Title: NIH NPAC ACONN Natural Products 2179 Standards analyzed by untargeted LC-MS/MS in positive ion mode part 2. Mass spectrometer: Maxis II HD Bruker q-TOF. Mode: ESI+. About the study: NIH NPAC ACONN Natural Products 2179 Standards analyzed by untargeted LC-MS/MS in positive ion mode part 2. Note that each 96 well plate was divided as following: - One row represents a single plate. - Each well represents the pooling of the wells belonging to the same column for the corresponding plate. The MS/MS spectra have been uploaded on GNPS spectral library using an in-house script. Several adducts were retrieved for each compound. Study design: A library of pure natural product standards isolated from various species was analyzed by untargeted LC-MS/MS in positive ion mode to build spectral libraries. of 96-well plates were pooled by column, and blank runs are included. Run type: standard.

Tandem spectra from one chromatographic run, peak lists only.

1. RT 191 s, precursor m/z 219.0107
productMz: [219.012, 161.994, 159.009, 158.941, 143.983, 143.932, 141.991, 125.975, 122.987, 99.004]
i: [139, 123, 1000, 94, 811, 91, 91, 180, 159, 124]

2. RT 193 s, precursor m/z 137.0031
productMz: [116.007, 104.014, 97.002, 95.998, 95.938, 95.011, 87.930, 86.993, 86.004, 77.985]
i: [363, 681, 228, 896, 75, 1000, 98, 989, 267, 180]

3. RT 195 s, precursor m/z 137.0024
productMz: [120.968, 116.006, 104.016, 97.005, 95.999, 95.008, 88.004, 86.993, 86.003, 77.987]
i: [74, 86, 674, 242, 1000, 868, 125, 621, 322, 301]

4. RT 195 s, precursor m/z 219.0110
productMz: [219.008, 176.974, 159.006, 143.983, 143.934, 140.999, 134.959, 97.010, 79.025, 78.013]
i: [69, 73, 1000, 405, 75, 180, 112, 54, 50, 72]

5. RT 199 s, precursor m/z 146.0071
productMz: [119.964, 107.989, 104.016, 96.998, 96.000, 95.010, 87.995, 86.992, 77.989, 69.942]
i: [92, 111, 365, 109, 143, 1000, 156, 182, 294, 113]

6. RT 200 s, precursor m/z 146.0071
productMz: [116.005, 109.990, 107.003, 104.014, 96.002, 95.009, 90.948, 86.993, 86.005, 77.989]
i: [208, 136, 129, 473, 646, 1000, 137, 228, 120, 109]

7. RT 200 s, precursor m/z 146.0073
productMz: [126.969, 125.011, 112.961, 104.013, 99.005, 95.998, 95.009, 86.992, 78.013, 77.986]
i: [156, 185, 194, 461, 193, 950, 778, 1000, 161, 183]

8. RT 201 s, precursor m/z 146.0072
productMz: [125.013, 116.004, 104.014, 97.006, 95.998, 95.009, 90.949, 86.994, 76.999, 70.959]
i: [151, 157, 286, 125, 168, 1000, 120, 365, 99, 96]

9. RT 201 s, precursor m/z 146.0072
productMz: [141.919, 134.918, 116.983, 104.013, 95.999, 95.061, 95.010, 86.995, 86.006, 77.987]
i: [128, 162, 82, 176, 505, 126, 1000, 411, 110, 119]

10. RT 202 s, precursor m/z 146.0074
productMz: [136.923, 117.913, 108.958, 104.016, 95.998, 95.010, 86.996, 86.983, 77.980, 71.929]
i: [56, 58, 73, 375, 300, 1000, 113, 56, 91, 74]

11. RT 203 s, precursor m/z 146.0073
productMz: [116.006, 105.021, 104.012, 98.948, 96.000, 95.986, 95.009, 86.993, 86.003, 71.007]
i: [101, 156, 416, 104, 293, 116, 1000, 207, 226, 109]

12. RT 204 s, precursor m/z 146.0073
productMz: [134.920, 116.009, 104.011, 95.998, 95.010, 90.948, 86.994, 86.004, 79.020, 78.016]
i: [92, 158, 311, 164, 1000, 83, 384, 205, 82, 86]

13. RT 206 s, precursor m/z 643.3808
productMz: [643.386, 305.240, 304.236, 303.234, 286.228, 285.226, 267.213, 179.110, 137.095, 123.116]
i: [1000, 70, 383, 468, 51, 40, 47, 52, 58, 103]

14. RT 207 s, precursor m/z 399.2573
productMz: [304.241, 303.234, 285.223, 267.216, 165.090, 133.101, 123.117, 119.084, 95.085, 79.021]
i: [186, 1000, 191, 67, 122, 76, 149, 66, 68, 421]

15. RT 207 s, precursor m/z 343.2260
productMz: [343.225, 283.248, 264.967, 210.112, 163.075, 146.954, 105.033, 95.087, 95.040, 92.096]
i: [1000, 98, 124, 101, 170, 95, 239, 105, 116, 96]

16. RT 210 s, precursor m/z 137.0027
productMz: [116.007, 104.014, 96.997, 95.999, 95.010, 86.993, 86.977, 86.003, 77.987, 76.997]
i: [223, 618, 90, 577, 1000, 626, 83, 335, 231, 165]

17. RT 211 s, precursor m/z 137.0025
productMz: [125.011, 118.991, 116.006, 104.016, 96.996, 95.999, 95.010, 86.993, 86.003, 77.987]
i: [93, 78, 65, 567, 109, 812, 1000, 487, 231, 151]

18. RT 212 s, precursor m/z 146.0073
productMz: [125.012, 104.014, 100.940, 97.005, 96.000, 95.011, 88.967, 86.993, 86.004, 72.937]
i: [616, 466, 174, 204, 498, 1000, 170, 479, 353, 165]

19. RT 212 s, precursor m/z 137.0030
productMz: [125.013, 116.006, 104.015, 97.004, 95.998, 95.009, 86.992, 86.003, 77.988, 76.999]
i: [62, 86, 483, 81, 507, 1000, 373, 166, 208, 51]

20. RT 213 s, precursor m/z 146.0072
productMz: [134.974, 116.909, 115.060, 104.014, 96.000, 95.009, 86.993, 86.002, 77.986, 76.995]
i: [85, 128, 65, 211, 419, 1000, 312, 67, 166, 112]

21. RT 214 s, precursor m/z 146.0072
productMz: [134.918, 118.927, 116.010, 104.016, 96.001, 95.009, 90.947, 86.995, 86.004, 77.985]
i: [142, 75, 234, 319, 395, 1000, 161, 449, 179, 127]

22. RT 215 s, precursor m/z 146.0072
productMz: [116.009, 104.016, 97.001, 95.998, 95.009, 86.993, 86.004, 77.990, 70.994, 70.956]
i: [113, 547, 85, 606, 1000, 297, 385, 201, 81, 103]

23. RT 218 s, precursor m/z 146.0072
productMz: [135.998, 125.008, 120.965, 116.007, 104.014, 99.005, 95.998, 95.009, 94.916, 86.993]
i: [120, 256, 184, 353, 143, 128, 670, 1000, 120, 486]

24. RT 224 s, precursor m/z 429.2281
productMz: [429.229, 293.157, 265.168, 241.118, 223.109, 209.099, 197.098, 181.106, 159.082, 83.049]
i: [100, 417, 182, 105, 95, 97, 138, 100, 110, 1000]

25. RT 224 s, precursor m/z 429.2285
productMz: [283.173, 281.160, 265.157, 253.158, 250.145, 220.128, 195.120, 159.085, 158.074, 83.048]
i: [277, 202, 238, 212, 207, 178, 397, 179, 240, 1000]

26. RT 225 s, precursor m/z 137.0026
productMz: [116.005, 108.016, 107.002, 105.002, 104.014, 95.998, 95.010, 87.984, 86.994, 86.004]
i: [228, 81, 124, 167, 367, 538, 1000, 81, 591, 111]

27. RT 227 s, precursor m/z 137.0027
productMz: [104.013, 99.008, 95.999, 95.010, 87.999, 86.993, 86.003, 80.013, 77.987, 76.998]
i: [500, 151, 1000, 626, 206, 539, 136, 104, 437, 99]

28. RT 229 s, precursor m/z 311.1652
productMz: [311.169, 251.104, 224.118, 223.114, 222.104, 193.101, 191.083, 172.952, 165.071, 154.946]
i: [1000, 402, 394, 456, 490, 392, 480, 445, 531, 416]

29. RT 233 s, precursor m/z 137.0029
productMz: [119.998, 116.005, 104.014, 100.102, 95.998, 95.071, 95.007, 86.994, 85.997, 77.990]
i: [143, 163, 303, 154, 774, 129, 1000, 875, 132, 259]

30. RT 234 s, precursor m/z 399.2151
productMz: [399.219, 367.189, 367.150, 352.164, 342.222, 341.207, 339.224, 298.141, 153.072, 140.859]
i: [1000, 252, 75, 49, 49, 118, 59, 47, 47, 72]

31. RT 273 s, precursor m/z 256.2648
productMz: [256.265, 178.948, 159.122, 158.152, 129.931, 128.844, 110.101, 102.092, 88.075, 74.062]
i: [1000, 40, 31, 36, 41, 35, 29, 30, 106, 36]

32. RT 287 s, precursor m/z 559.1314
productMz: [559.133, 513.372, 510.201, 302.063, 289.017, 270.280, 242.043, 227.033, 225.062, 153.058]
i: [1000, 36, 54, 38, 25, 36, 52, 50, 34, 34]

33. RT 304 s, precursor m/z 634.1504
productMz: [634.154, 606.396, 511.350, 506.686, 400.761, 358.061, 304.067, 282.819, 228.039, 227.040]
i: [1000, 9, 9, 11, 8, 10, 11, 8, 8, 12]

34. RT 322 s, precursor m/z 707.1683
productMz: [707.173, 431.087, 371.161, 362.035, 301.053, 300.059, 229.045, 227.042, 226.058, 73.046]
i: [1000, 7, 9, 6, 14, 11, 9, 13, 7, 10]

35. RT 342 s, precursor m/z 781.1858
productMz: [781.192, 446.121, 374.104, 373.102, 372.104, 357.070, 287.008, 285.017, 227.038, 226.047]
i: [1000, 14, 13, 21, 20, 30, 13, 16, 13, 22]

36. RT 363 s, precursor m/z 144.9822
productMz: [131.958, 121.966, 103.954, 98.950, 90.934, 76.934]
i: [126, 1000, 70, 154, 40, 29]

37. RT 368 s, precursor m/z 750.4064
productMz: [712.387, 711.386, 710.389, 709.383, 695.354, 694.355, 693.353, 487.181, 333.072, 331.148]
i: [46, 377, 455, 1000, 36, 35, 144, 36, 36, 59]

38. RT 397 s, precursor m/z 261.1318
productMz: [261.130, 251.913, 228.072, 210.884, 170.995, 132.042, 105.068, 105.046, 92.949, 91.047]
i: [1000, 49, 42, 47, 129, 70, 57, 64, 73, 99]

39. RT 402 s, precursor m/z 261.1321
productMz: [261.133, 233.912, 194.013, 171.005, 153.097, 129.072, 119.057, 116.973, 110.961, 92.947]
i: [1000, 55, 119, 59, 50, 61, 59, 62, 114, 97]

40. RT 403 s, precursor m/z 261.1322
productMz: [261.132, 228.894, 220.878, 164.115, 147.080, 133.073, 131.084, 115.964, 95.956, 92.948]
i: [1000, 132, 48, 48, 46, 49, 58, 50, 52, 66]

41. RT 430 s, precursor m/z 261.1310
productMz: [261.130, 189.088, 178.119, 161.092, 156.965, 147.039, 115.968, 107.046, 105.035, 92.951]
i: [1000, 65, 44, 139, 47, 52, 110, 70, 54, 102]

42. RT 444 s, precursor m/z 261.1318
productMz: [261.132, 229.907, 204.109, 204.012, 194.012, 174.075, 152.986, 147.068, 129.060, 105.044]
i: [1000, 86, 72, 67, 86, 65, 121, 64, 77, 121]

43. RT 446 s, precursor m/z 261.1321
productMz: [261.135, 206.119, 189.089, 182.993, 149.074, 149.061, 123.079, 118.080, 92.947, 74.938]
i: [1000, 58, 89, 61, 86, 73, 64, 60, 92, 62]

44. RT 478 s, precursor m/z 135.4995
productMz: [108.958, 104.015, 95.999, 95.009, 90.949, 87.905, 86.992, 86.002, 72.936, 71.932]
i: [174, 663, 630, 1000, 304, 168, 306, 398, 494, 193]

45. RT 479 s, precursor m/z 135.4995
productMz: [120.942, 108.958, 104.015, 102.945, 95.997, 95.010, 90.949, 86.993, 77.001, 72.935]
i: [365, 414, 835, 246, 1000, 634, 646, 761, 451, 402]

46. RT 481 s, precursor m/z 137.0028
productMz: [125.014, 116.007, 104.014, 97.002, 95.999, 95.009, 87.928, 86.993, 86.004, 77.988]
i: [85, 140, 474, 146, 770, 1000, 66, 890, 354, 262]

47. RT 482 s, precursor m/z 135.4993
productMz: [116.909, 108.958, 104.016, 95.999, 95.008, 90.948, 86.993, 86.001, 77.985, 72.937]
i: [232, 308, 516, 1000, 532, 675, 474, 257, 241, 391]

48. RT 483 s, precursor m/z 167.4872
productMz: [152.967, 134.957, 134.921, 123.993, 101.999, 100.003, 97.008, 90.948, 79.021, 72.936]
i: [542, 1000, 393, 262, 234, 181, 179, 317, 360, 193]

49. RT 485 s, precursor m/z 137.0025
productMz: [116.005, 104.015, 102.951, 97.008, 96.000, 95.010, 87.998, 86.994, 86.003, 77.988]
i: [113, 588, 92, 82, 909, 1000, 120, 993, 511, 346]

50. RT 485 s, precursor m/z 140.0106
productMz: [124.966, 117.014, 110.014, 104.959, 102.985, 99.002, 97.008, 95.999, 80.993, 78.996]
i: [219, 284, 137, 117, 199, 547, 1000, 114, 168, 224]

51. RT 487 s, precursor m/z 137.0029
productMz: [116.009, 108.014, 104.015, 97.003, 96.000, 95.009, 88.000, 86.994, 86.002, 77.987]
i: [143, 70, 409, 153, 904, 1000, 105, 856, 556, 380]

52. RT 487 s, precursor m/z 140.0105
productMz: [124.998, 124.963, 122.986, 120.979, 110.010, 99.004, 97.986, 97.007, 95.008, 78.996]
i: [178, 521, 128, 202, 131, 1000, 143, 675, 135, 378]

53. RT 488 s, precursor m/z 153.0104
productMz: [141.018, 140.982, 123.009, 118.018, 108.992, 108.958, 104.995, 101.014, 97.008, 90.947]
i: [193, 236, 287, 132, 230, 150, 148, 194, 1000, 315]

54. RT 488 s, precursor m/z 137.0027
productMz: [116.005, 104.016, 102.954, 97.003, 95.999, 95.009, 86.993, 86.002, 79.020, 77.988]
i: [109, 631, 116, 89, 830, 1000, 580, 335, 72, 247]

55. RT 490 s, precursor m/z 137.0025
productMz: [125.015, 108.011, 104.014, 96.000, 95.009, 88.991, 86.993, 86.003, 77.985, 77.000]
i: [142, 109, 165, 651, 1000, 65, 867, 258, 270, 136]

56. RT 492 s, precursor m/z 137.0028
productMz: [125.012, 116.007, 104.014, 96.984, 95.998, 95.010, 86.993, 86.004, 84.992, 77.988]
i: [161, 92, 344, 62, 446, 1000, 792, 150, 58, 324]

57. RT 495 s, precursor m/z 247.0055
productMz: [187.003, 186.928, 171.907, 168.993, 168.918, 159.007, 153.893, 143.984, 143.012, 125.003]
i: [1000, 625, 352, 320, 171, 845, 209, 283, 710, 175]

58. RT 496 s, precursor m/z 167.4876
productMz: [152.968, 152.930, 134.957, 134.920, 108.999, 108.016, 102.000, 100.000, 97.009, 79.021]
i: [647, 301, 1000, 463, 239, 438, 556, 633, 366, 556]

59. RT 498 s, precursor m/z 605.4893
productMz: [575.492, 546.493, 545.997, 545.490, 247.934, 188.966, 170.958, 168.965, 155.935, 152.947]
i: [231, 105, 194, 739, 130, 147, 1000, 123, 144, 504]

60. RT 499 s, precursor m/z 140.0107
productMz: [124.995, 124.970, 111.023, 105.046, 99.003, 97.007, 95.998, 88.990, 80.993, 78.997]
i: [209, 263, 228, 211, 501, 1000, 203, 425, 461, 509]
